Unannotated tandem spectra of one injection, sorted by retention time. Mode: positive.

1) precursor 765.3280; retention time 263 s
239.000[6] 324.908[3] 342.916[5] 360.932[3] 377.271[21]
383.289[7] 395.285[3] 417.259[3] 427.010[39] 437.331[3]
445.021[49] 459.278[23] 459.406[4] 536.251[2] 536.280[2]
571.304[3] 577.271[4] 577.318[6] 577.372[3] 577.427[7]
624.503[3] 765.327[100]

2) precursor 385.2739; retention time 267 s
321.317[5] 338.343[11] 360.324[81] 367.335[4] 385.274[100]

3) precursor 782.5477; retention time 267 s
184.073[25] 303.306[5] 321.315[7] 338.341[32] 675.676[11]
772.546[100]

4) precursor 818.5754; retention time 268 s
184.073[21] 772.550[6] 780.551[12] 796.548[18] 798.559[23]
814.558[100] 818.587[28]

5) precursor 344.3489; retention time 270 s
305.311[6] 323.322[10] 340.348[69] 344.350[100]

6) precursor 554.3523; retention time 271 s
217.017[72] 374.274[4] 376.287[20] 392.285[8] 394.299[59]
436.308[100] 554.353[11]

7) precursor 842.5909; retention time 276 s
184.073[15] 337.274[13] 338.277[1] 385.274[11] 386.275[1]
407.255[2] 408.258[2] 457.231[5] 458.236[4] 505.232[8]
506.235[11] 647.505[2] 759.495[1] 801.510[2] 819.519[18]
824.581[19] 839.926[1] 842.588[100]

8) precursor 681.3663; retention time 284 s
184.074[8] 397.381[7] 445.020[7] 509.178[6] 565.246[5]
576.433[5] 594.448[100] 603.028[6] 621.037[13] 621.309[24]
681.371[22]

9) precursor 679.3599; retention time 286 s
59.063[8] 342.921[2] 427.010[3] 445.021[12] 453.120[6]
509.183[15] 565.249[10] 603.031[9] 619.172[3] 621.043[14]
621.308[49] 621.414[3] 621.465[3] 621.499[4] 677.212[2]
679.363[100]

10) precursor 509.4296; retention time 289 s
59.063[5] 165.090[8] 177.092[5] 203.106[16] 205.121[6]
217.122[8] 231.138[5] 245.156[5] 269.005[4] 342.916[6]
427.009[8] 427.324[4] 427.359[71] 445.024[28] 445.368[60]
448.993[34] 450.973[5] 467.002[5] 487.027[5] 487.380[100]
509.428[16]

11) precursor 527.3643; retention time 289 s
327.199[3] 328.199[3] 427.358[17] 445.020[7] 445.365[11]
448.993[24] 450.976[4] 467.004[2] 467.350[6] 487.377[24]
491.301[2] 492.428[2] 509.014[4] 509.195[3] 509.230[3]
509.293[31] 509.372[3] 509.397[4] 509.431[16] 509.486[2]
510.394[4] 527.369[100]

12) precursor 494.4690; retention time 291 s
59.063[52] 167.066[20] 195.033[6] 269.142[4] 319.331[10]
337.344[12] 385.346[11] 403.353[28] 415.355[60] 445.366[26]
463.201[4] 463.373[100] 463.403[8] 480.405[22] 494.466[87]

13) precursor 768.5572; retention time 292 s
184.072[16] 625.531[6] 722.550[9] 750.546[56] 752.521[96]
768.559[100]

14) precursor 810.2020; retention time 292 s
616.175[100] 722.552[4] 750.551[23] 752.522[20] 768.558[47]
810.205[99]

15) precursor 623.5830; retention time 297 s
59.063[10] 195.033[1] 210.184[1] 228.193[1] 286.249[19]
337.274[5] 339.289[3] 371.053[6] 528.217[1] 545.293[1]
547.520[14] 558.290[1] 563.295[2] 563.355[5] 593.338[1]
623.582[100]

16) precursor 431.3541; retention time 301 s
195.036[68] 237.083[100] 425.339[15] 428.388[49] 431.350[8]

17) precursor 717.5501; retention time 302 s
184.073[23] 428.388[100] 446.386[41] 717.552[48]

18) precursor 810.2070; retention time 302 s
428.389[6] 616.175[100] 717.553[18] 810.205[86]

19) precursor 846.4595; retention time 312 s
184.072[8] 337.273[46] 339.290[49] 367.195[23] 507.242[4]
508.252[4] 601.518[8] 649.516[18] 663.493[5] 755.521[17]
759.428[73] 773.535[24] 787.486[9] 790.546[100] 846.466[69]

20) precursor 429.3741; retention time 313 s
59.063[11] 95.085[5] 147.114[6] 149.098[10] 163.117[6]
165.090[75] 177.092[11] 192.933[7] 195.037[46] 201.045[21]
203.109[7] 205.118[11] 279.096[22] 295.045[38] 295.063[8]
329.004[10] 337.191[20] 337.216[30] 337.273[100] 337.295[4]
371.057[52] 429.376[84]

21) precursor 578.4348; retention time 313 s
59.063[17] 337.273[2] 371.053[1] 429.374[2] 575.505[14]
578.434[100]

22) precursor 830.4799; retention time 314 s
184.073[12] 618.002[7] 784.585[10] 796.546[18] 802.536[100]

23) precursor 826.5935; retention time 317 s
184.073[57] 632.174[5] 701.558[100] 808.583[46] 826.588[91]

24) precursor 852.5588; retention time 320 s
184.073[12] 575.502[11] 649.517[69] 834.524[55] 852.548[100]

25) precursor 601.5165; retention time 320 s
331.335[8] 340.356[43] 349.346[18] 366.373[100] 601.517[70]

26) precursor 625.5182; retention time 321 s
195.035[3] 331.336[2] 339.289[12] 340.359[9] 349.347[4]
366.373[25] 601.518[39] 625.517[100]

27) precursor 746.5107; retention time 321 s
339.291[4] 540.473[24] 601.519[8] 625.517[46] 664.465[26]
716.522[24] 723.539[100] 746.515[8]

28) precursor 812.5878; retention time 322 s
184.073[20] 627.521[10] 754.537[100]

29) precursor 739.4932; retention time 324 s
679.355[6] 704.521[100] 711.498[19] 739.491[30]

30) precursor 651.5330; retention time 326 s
469.365[100] 489.403[39] 577.511[17] 651.531[29]

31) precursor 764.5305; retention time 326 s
184.073[45] 469.363[14] 489.405[6] 575.501[44] 623.501[5]
651.536[12] 701.558[100]

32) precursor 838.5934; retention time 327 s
184.073[52] 568.337[6] 653.539[6] 780.553[93] 804.555[100]
838.600[34]

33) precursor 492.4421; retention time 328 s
149.022[45] 163.119[13] 165.091[23] 167.033[6] 181.083[9]
193.087[8] 195.034[22] 205.127[9] 253.083[15] 253.093[9]
289.179[21] 289.292[12] 307.191[15] 417.370[10] 429.373[85]
445.319[13] 445.367[94] 447.181[6] 447.347[100] 447.383[71]
475.300[7] 492.436[27]

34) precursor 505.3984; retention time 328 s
59.063[100] 149.022[13] 195.034[22] 253.088[8] 253.104[13]
289.177[14] 289.288[9] 307.187[12] 385.342[8] 411.363[13]
419.221[11] 427.354[13] 428.332[9] 428.379[20] 429.374[80]
445.367[92] 447.315[9] 447.344[71] 447.376[61] 475.300[11]
492.201[9] 492.454[19]

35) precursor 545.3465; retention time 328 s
165.091[10] 167.069[10] 195.038[25] 253.087[8] 307.307[13]
417.382[11] 419.385[9] 428.357[13] 429.371[55] 429.395[13]
445.340[14] 445.362[100] 447.308[7] 447.341[31] 447.381[53]
492.443[10] 499.312[10] 505.303[10] 505.407[24] 505.430[8]
527.358[7] 545.351[90]

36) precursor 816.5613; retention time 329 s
184.073[8] 619.467[20] 645.487[4] 743.458[17] 778.539[6]
786.506[4] 800.520[11] 802.533[100] 816.552[24]

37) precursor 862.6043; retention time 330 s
184.073[15] 643.469[10] 767.463[9] 802.532[10] 804.552[100]
816.558[5] 826.534[49] 862.604[31]

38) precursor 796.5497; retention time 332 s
184.073[30] 385.273[22] 526.292[24] 780.553[100] 796.547[64]

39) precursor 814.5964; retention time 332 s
184.073[30] 385.275[9] 526.292[10] 544.338[28] 755.542[15]
756.544[100] 780.556[7] 782.568[7] 796.547[33] 814.593[90]

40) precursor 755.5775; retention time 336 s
184.073[100] 185.076[19] 569.453[10] 693.445[11] 719.568[8]
752.519[53] 753.146[5]

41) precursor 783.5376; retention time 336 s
184.073[23] 185.077[5] 593.453[21] 621.488[17] 717.449[18]
755.541[20] 762.505[17] 776.518[100]

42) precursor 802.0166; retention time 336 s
184.073[19] 339.290[15] 776.520[8] 783.567[19] 792.555[100]

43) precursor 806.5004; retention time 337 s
184.074[100] 185.076[15] 186.078[5] 804.553[67]

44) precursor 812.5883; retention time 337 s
184.073[31] 185.077[4] 627.533[5] 754.536[48] 806.559[100]

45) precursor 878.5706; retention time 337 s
184.073[19] 754.536[7] 806.560[6] 812.559[8] 830.567[43]
878.565[100]

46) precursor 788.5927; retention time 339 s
184.073[21] 647.501[9] 730.537[100] 768.552[35] 788.586[29]

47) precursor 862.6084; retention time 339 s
184.073[20] 647.499[5] 730.536[62] 768.556[5] 788.525[6]
788.585[11] 804.552[100] 862.600[18]

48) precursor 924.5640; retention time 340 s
184.073[17] 730.535[78] 804.552[100] 862.550[8] 862.606[11]
924.562[17]

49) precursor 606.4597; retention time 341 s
313.272[15] 430.373[4] 599.501[100] 606.466[14]

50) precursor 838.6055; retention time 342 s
184.073[15] 780.552[100] 838.605[16]

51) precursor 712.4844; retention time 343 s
184.073[77] 185.076[9] 239.234[5] 571.472[21] 575.505[100]
577.516[90] 613.270[12] 687.504[5] 704.526[58] 704.581[89]
710.235[5] 712.488[20]

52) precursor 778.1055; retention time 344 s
184.074[59] 730.539[100]

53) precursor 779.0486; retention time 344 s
184.073[18] 573.484[6] 595.469[17] 719.460[22] 730.536[100]

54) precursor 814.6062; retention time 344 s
184.074[13] 619.467[4] 756.553[100] 802.538[18] 814.605[19]

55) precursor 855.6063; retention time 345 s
184.073[100] 185.077[8] 577.518[19] 578.525[18] 651.534[28]
671.495[9] 795.493[8] 836.543[11]

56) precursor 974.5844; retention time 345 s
184.073[21] 578.521[5] 780.554[59] 854.566[35] 855.572[100]
974.584[18]

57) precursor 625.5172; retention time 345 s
345.207[11] 513.393[6] 531.405[100] 589.459[34] 589.499[4]
589.524[16] 625.510[64]

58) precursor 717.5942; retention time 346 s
184.073[100] 703.573[33] 717.588[15]

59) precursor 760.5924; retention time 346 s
184.072[31] 185.075[6] 186.077[6] 718.536[100] 754.539[11]

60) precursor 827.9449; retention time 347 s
184.071[23] 185.075[5] 186.077[6] 718.536[47] 754.539[6]
760.568[100] 769.557[5]

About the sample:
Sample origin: Rattus norvegicus
Preparation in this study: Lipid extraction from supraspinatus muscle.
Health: rotator cuff tear
Setting: left shoulder
Time: 10 days after surgery
Material: supraspinatus muscle
Study: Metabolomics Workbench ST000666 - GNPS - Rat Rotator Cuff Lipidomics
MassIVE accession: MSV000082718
